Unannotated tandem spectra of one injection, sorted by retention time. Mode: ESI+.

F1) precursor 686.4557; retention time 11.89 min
mass         Abundance
-------------------------
135.0052     2
176.0667     3
365.2302     2
417.2496     2
452.2878     2
452.7854     3
475.2867     4
481.3070     3
563.4296     3
563.4638     5
564.4662     2
591.3789     2
670.7952     5
671.1256     7
671.4494     6
671.7903     4
683.4330     2
686.4542     100

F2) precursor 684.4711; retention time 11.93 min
mass         Abundance
-------------------------
87.0464      37
365.7351     30
394.2460     36
409.7626     34
423.2711     32
452.2929     32
525.3724     31
554.8818     31
559.5258     34
591.3614     39
592.3967     30
649.4202     53
655.4447     32
670.7875     88
671.1229     100
671.4594     75

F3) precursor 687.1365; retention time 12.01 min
mass         Abundance
-------------------------
117.0914     1
359.2166     1
380.7512     1
409.2684     1
438.2890     3
447.2978     1
467.3130     2
505.3387     1
506.3383     1
510.3325     1
525.3538     1
563.3872     1
563.4664     2
621.4194     1
670.7898     2
684.4434     1
685.4380     7
687.1389     100

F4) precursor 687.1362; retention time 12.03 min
mass         Abundance
-------------------------
176.0648     1
380.2469     1
438.2932     2
447.2919     1
467.3087     3
505.3367     2
506.3435     1
525.3586     1
563.3817     1
583.4042     1
615.4817     1
616.5024     2
670.7872     2
671.1319     1
671.4569     1
679.4658     1
685.4414     7
687.1379     100

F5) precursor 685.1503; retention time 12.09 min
mass         Abundance
-------------------------
162.0521     45
176.0663     57
351.2269     56
467.3069     47
554.8687     38
563.3714     43
615.5011     100
616.5024     41
679.4678     45
683.4398     91

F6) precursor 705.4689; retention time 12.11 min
mass         Abundance
-------------------------
135.0030     7
176.0664     5
539.3493     5
686.8148     4
687.1349     11
687.4610     7
690.1285     7
690.4695     9
690.7695     5
690.8038     7
703.5485     16
705.4693     100

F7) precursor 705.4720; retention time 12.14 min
mass         Abundance
-------------------------
135.0034     5
226.9492     3
293.2082     4
423.7636     3
452.2862     4
481.3115     3
510.3202     3
533.3239     4
686.8045     6
687.4725     3
690.1339     6
690.4689     6
690.7944     5
703.5551     19
705.4681     100

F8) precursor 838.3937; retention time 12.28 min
mass         Abundance
-------------------------
176.0668     1
217.0941     2
230.1012     2
247.1054     19
258.1357     4
259.1430     35
260.1460     4
261.1224     2
276.1457     100
277.1470     18
278.1528     1
381.1105     1
567.2176     2
585.2386     6
586.2418     2
602.2457     2
836.3952     6
838.3923     100

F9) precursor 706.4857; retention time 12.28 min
mass         Abundance
-------------------------
438.2759     3
438.7838     3
496.3374     3
615.5009     4
703.5513     15
704.5515     9
706.4849     100

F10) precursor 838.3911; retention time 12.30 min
mass         Abundance
-------------------------
229.0975     2
247.1048     20
248.1078     2
258.1366     3
259.1415     32
260.1447     6
261.1239     2
276.1454     100
277.1495     17
278.1506     2
294.1569     3
349.0815     2
381.1066     2
585.2389     5
586.2394     2
602.2385     2
836.4001     6
838.3945     93

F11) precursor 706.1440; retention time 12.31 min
mass         Abundance
-------------------------
90.9769      2
157.1025     2
162.0487     2
380.7543     2
467.3093     2
525.3485     2
690.1306     2
703.5588     8
704.5576     3
706.1487     100

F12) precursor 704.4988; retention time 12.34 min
mass         Abundance
-------------------------
176.0644     98
226.9558     86
321.2399     81
380.2558     70
409.2681     72
438.2888     76
447.2955     100
496.3309     71
554.3795     76

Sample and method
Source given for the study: food metagenome
Acquired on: maXis
Preparation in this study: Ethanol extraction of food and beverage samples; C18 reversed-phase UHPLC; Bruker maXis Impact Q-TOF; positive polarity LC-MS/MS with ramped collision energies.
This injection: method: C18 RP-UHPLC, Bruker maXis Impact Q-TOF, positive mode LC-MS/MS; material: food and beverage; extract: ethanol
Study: Global Foodomics dataset 3500
Tags: food
